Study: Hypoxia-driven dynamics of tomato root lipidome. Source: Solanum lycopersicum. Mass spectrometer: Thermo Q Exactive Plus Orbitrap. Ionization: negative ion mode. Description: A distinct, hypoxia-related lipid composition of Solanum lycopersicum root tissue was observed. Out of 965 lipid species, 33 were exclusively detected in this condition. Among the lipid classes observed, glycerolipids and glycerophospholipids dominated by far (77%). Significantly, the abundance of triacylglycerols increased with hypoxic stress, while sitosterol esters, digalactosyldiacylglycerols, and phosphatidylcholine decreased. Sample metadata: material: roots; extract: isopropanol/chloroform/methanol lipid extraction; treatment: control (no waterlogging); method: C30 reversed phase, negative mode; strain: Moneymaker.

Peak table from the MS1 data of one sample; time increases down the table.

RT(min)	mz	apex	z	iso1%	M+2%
30.34	481.4630	1.2e5	-	-	-
30.34	295.1818	1.0e5	-	-	-
30.34	233.1656	8.1e4	-	-	-
30.34	200.8049	7.4e4	-	-	-
30.37	177.8443	5.8e4	-	-	-
30.40	112.9455	1.9e5	-	-	-
30.40	311.1690	8.3e4	-	-	-
30.50	369.2429	7.3e4	-	-	-
30.50	422.1858	6.1e4	-	-	-
30.53	201.8015	6.5e5	-	-	-
30.53	243.7551	5.6e4	-	-	-
30.56	193.8150	3.3e5	-	-	-
30.56	196.8108	1.2e5	-	-	-
30.59	112.9803	2.1e5	-	-	-
30.59	481.8841	7.0e4	-	-	-
30.61	138.0185	4.2e5	-	-	-
30.61	183.8338	2.8e5	-	-	-
30.61	160.8410	2.5e5	-	-	-
30.61	112.9459	2.0e5	-	-	-
30.64	397.1633	8.5e4	-	-	-
30.67	299.9193	6.2e5	-	-	-
30.67	203.7986	6.9e4	-	-	-
30.69	112.9977	6.5e4	-	-	-
30.72	416.2278	2.3e5	-	-	-
30.72	395.1664	1.5e5	-	-	-
30.72	176.9125	1.1e5	-	-	-
30.72	411.3847	5.8e4	-	-	-
30.77	162.8381	2.2e5	-	-	-
30.77	112.9806	1.9e5	-	-	-
30.80	222.8110	1.1e5	-	-	-
30.83	164.8352	8.3e4	-	-	-
30.85	386.2087	8.8e4	-	-	-
30.88	359.1900	3.6e5	1	25	-
30.94	220.8139	2.9e5	-	-	-
30.94	427.2855	6.8e4	-	-	-
30.94	339.1999	5.7e4	-	-	-
30.99	100.9322	6.1e5	-	-	-
30.99	112.9804	1.9e5	-	-	-
31.02	371.2246	4.3e5	-	-	-
31.02	313.2389	1.0e5	-	-	-
31.02	241.7579	6.6e4	-	-	-
31.04	113.0230	2.8e5	-	-	-
31.04	367.9068	2.4e5	-	-	-
31.07	218.8169	3.0e5	-	-	-
31.12	112.9972	6.5e4	-	-	-
31.18	239.0672	1.2e5	-	-	-
31.21	355.2284	5.9e4	-	-	-
31.23	138.0185	4.6e5	-	-	-
31.23	112.9459	2.3e5	-	-	-
31.26	275.8243	6.0e5	-	-	-
31.26	113.0240	1.5e5	-	-	-
31.26	165.0184	1.0e5	-	-	-
31.31	121.0282	3.1e5	-	-	-
31.31	459.2910	8.3e4	-	-	-
31.34	277.8214	2.2e5	-	-	-
31.34	369.1942	7.8e4	-	-	-
31.37	259.8539	7.6e4	-	-	-
31.37	112.9973	7.3e4	-	-	-
31.37	271.2281	6.3e4	-	-	-
31.42	257.8568	1.1e5	-	-	-
31.45	151.0390	6.7e4	-	-	-
31.48	195.0850	6.3e4	-	-	-
31.48	187.1333	6.2e4	-	-	-
31.50	112.9444	2.0e5	-	-	-
31.56	273.8275	6.5e5	-	-	-
31.58	146.9207	6.2e4	-	-	-
31.58	119.0337	5.9e4	-	-	-
31.61	309.2075	6.9e4	-	-	-
31.64	158.8921	7.6e4	-	-	-
31.66	113.0231	3.2e5	-	-	-
31.66	163.1117	8.5e4	-	-	-
31.69	528.8748	8.0e4	-	-	-
31.72	300.9195	9.2e4	-	-	-
31.72	385.2660	7.0e4	-	-	-
31.74	138.0185	4.6e5	-	-	-
31.77	112.9976	8.8e4	-	-	-
31.80	207.1386	3.6e5	-	-	-
31.80	112.9459	2.5e5	-	-	-
31.80	527.8739	1.6e5	-	-	-
31.88	113.0230	3.6e5	-	-	-
31.88	353.2125	3.1e5	-	-	-
31.88	232.9865	2.1e5	-	-	-
31.91	152.0343	1.8e5	-	-	-
31.91	583.5302	1.2e5	-	-	-
31.91	242.0823	9.1e4	-	-	-
31.93	100.9322	6.3e5	-	-	-
31.93	112.9802	2.6e5	-	-	-
31.93	112.9444	2.4e5	-	-	-
31.93	145.0860	1.7e5	-	-	-
31.99	384.2629	3.6e5	-	-	-
31.99	112.9973	7.5e4	-	-	-
32.04	144.0656	1.7e5	-	-	-
32.07	354.2159	9.1e4	-	-	-
32.10	460.8873	6.0e4	-	-	-
32.12	137.0233	2.4e5	-	-	-
32.12	124.9901	1.5e5	-	-	-
32.12	158.8922	9.5e4	-	-	-
32.18	112.9805	2.9e5	-	-	-
32.18	208.1419	6.4e4	-	-	-
32.20	162.0187	1.4e5	-	-	-
